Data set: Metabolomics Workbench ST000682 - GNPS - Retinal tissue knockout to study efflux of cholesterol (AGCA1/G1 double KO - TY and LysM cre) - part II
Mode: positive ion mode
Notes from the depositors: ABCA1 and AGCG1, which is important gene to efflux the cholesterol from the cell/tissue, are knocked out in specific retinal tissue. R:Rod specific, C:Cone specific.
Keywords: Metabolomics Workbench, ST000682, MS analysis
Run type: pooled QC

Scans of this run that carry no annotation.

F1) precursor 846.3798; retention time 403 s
-----
1) 184.0725  17%
2) 655.5684  10%
3) 786.6082  6%
4) 787.6056  100%
5) 788.6076  31%
6) 797.5135  5%
7) 834.5956  23%
8) 835.6089  11%
9) 838.6213  6%
10) 839.6202  7%
11) 840.5822  9%
-----

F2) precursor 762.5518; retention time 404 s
-----
1) 184.0733  86%
2) 185.0760  20%
3) 186.0779  8%
4) 385.2741  9%
5) 585.5228  6%
6) 726.5399  10%
7) 748.5886  100%
-----

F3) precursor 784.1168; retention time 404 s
-----
1) 184.0714  7%
2) 627.5370  100%
3) 762.5901  22%
4) 768.5662  65%
-----

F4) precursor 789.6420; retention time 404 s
-----
1) 184.0732  66%
2) 185.0762  24%
3) 186.0775  16%
4) 627.5369  100%
5) 762.5912  23%
6) 768.5652  77%
7) 784.5839  30%
-----

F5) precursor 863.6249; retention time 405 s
-----
1) 184.0733  13%
2) 627.5385  6%
3) 673.5197  14%
4) 768.5605  5%
5) 789.6108  71%
6) 797.5162  18%
7) 856.5871  100%
8) 863.6339  84%
-----

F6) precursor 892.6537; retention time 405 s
-----
1) 184.0729  17%
2) 789.6078  16%
3) 834.6039  100%
4) 856.5880  24%
5) 863.6357  50%
6) 892.6532  28%
-----

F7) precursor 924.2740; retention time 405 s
-----
1) 184.0730  8%
2) 355.0703  5%
3) 371.1030  5%
4) 789.6133  5%
5) 834.6029  100%
6) 856.5881  9%
7) 863.6356  18%
8) 892.6569  21%
9) 924.2696  16%
-----

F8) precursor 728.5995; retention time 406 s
-----
1) 184.0735  50%
2) 577.5209  100%
3) 710.5909  10%
4) 718.5740  71%
-----

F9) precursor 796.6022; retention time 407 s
-----
1) 651.5350  100%
2) 653.5423  9%
3) 654.5430  5%
4) 655.5487  22%
-----

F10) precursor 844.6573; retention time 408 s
-----
1) 184.0733  33%
2) 651.5335  27%
3) 679.5576  4%
4) 703.5665  5%
5) 786.6015  79%
6) 810.6044  100%
7) 820.5979  43%
8) 844.6506  28%
-----

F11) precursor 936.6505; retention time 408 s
-----
1) 184.0729  20%
2) 727.5675  4%
3) 786.6000  14%
4) 810.6025  100%
5) 868.6517  18%
6) 936.6484  55%
-----

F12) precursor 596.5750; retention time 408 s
-----
1) 59.0632  100%
2) 264.2644  5%
-----

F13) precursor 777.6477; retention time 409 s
-----
1) 184.0728  39%
2) 362.2778  2%
3) 387.2874  3%
4) 388.2915  3%
5) 390.2760  2%
6) 596.5759  5%
7) 636.5440  6%
8) 719.5769  20%
9) 777.6442  100%
-----

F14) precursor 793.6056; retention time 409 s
-----
1) 341.3049  6%
2) 342.3089  5%
3) 355.2831  4%
4) 386.2777  4%
5) 650.4627  7%
6) 651.5336  53%
7) 652.5369  100%
8) 653.6130  12%
9) 654.0123  12%
10) 654.2271  9%
11) 654.4019  27%
12) 654.5967  10%
13) 791.0317  5%
-----

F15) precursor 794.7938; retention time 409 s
-----
1) 651.5343  29%
2) 652.5388  48%
3) 653.5403  100%
-----

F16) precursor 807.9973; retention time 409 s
-----
1) 651.5328  11%
2) 652.5398  16%
3) 653.5428  100%
4) 794.5590  11%
-----

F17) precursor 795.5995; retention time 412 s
-----
1) 184.0731  7%
2) 652.5393  18%
3) 653.5432  17%
4) 654.5468  100%
5) 720.5921  19%
-----

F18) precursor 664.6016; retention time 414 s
-----
1) 133.0845  7%
2) 167.0550  10%
3) 177.1122  5%
4) 239.0965  8%
5) 283.1749  18%
6) 299.0621  84%
7) 344.9771  13%
8) 359.0268  9%
9) 415.0392  19%
10) 449.3423  4%
11) 503.1050  23%
12) 519.1395  16%
13) 536.1671  88%
14) 664.6113  100%
-----

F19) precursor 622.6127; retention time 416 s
-----
1) 59.0628  31%
2) 262.2533  32%
3) 280.2626  4%
4) 528.5154  5%
5) 546.5248  59%
6) 564.5347  9%
7) 586.5179  100%
-----

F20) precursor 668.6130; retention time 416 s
-----
1) 262.2551  9%
2) 283.2644  9%
3) 311.3001  10%
4) 341.3080  14%
5) 546.5286  34%
6) 586.5156  65%
7) 622.5908  83%
8) 627.5347  100%
9) 668.6209  67%
-----

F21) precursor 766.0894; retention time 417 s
-----
1) 283.2627  5%
2) 311.2958  5%
3) 361.2729  40%
4) 378.2771  22%
5) 546.5304  12%
6) 586.5195  21%
7) 597.5280  10%
8) 622.5869  34%
9) 627.5367  33%
10) 668.6188  39%
11) 707.5007  16%
12) 738.5477  100%
-----

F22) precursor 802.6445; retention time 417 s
-----
1) 184.0731  19%
2) 413.3055  6%
3) 627.5349  24%
4) 649.5179  15%
5) 734.5663  5%
6) 744.5915  100%
7) 747.4950  7%
8) 790.5380  65%
-----

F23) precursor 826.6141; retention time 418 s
-----
1) 184.0732  12%
2) 413.3058  6%
3) 627.5353  15%
4) 744.5927  100%
5) 768.5546  11%
6) 790.5417  15%
7) 802.5643  11%
8) 802.6313  34%
9) 826.6057  31%
-----

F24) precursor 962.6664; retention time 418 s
-----
1) 184.0729  13%
2) 627.5351  11%
3) 744.5892  31%
4) 768.5541  8%
5) 790.5356  5%
6) 802.5804  7%
7) 802.6348  7%
8) 826.6058  24%
9) 962.6647  100%
-----

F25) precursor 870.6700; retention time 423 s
-----
1) 184.0729  19%
2) 385.2740  5%
3) 760.5906  10%
4) 762.6043  6%
5) 776.5553  6%
6) 800.5746  12%
7) 816.6508  16%
8) 863.6421  100%
-----

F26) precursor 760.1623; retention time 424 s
-----
1) 184.0730  100%
2) 185.0760  10%
3) 252.2682  9%
4) 264.2693  83%
5) 282.2795  11%
6) 516.5130  7%
7) 534.5248  55%
-----

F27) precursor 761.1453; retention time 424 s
-----
1) 184.0734  100%
2) 185.0769  12%
3) 534.5251  7%
4) 759.6415  16%
-----

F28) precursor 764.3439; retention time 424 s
-----
1) 184.0729  100%
2) 185.0758  42%
3) 186.0773  20%
4) 579.5325  4%
5) 760.6348  19%
6) 761.6184  14%
7) 762.1754  9%
-----

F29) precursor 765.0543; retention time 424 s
-----
1) 184.0737  100%
2) 185.0764  30%
3) 186.0778  13%
-----

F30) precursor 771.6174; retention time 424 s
-----
1) 184.0734  20%
2) 185.0755  5%
3) 629.5495  7%
4) 630.5544  86%
5) 764.6098  100%
6) 765.6121  22%
-----
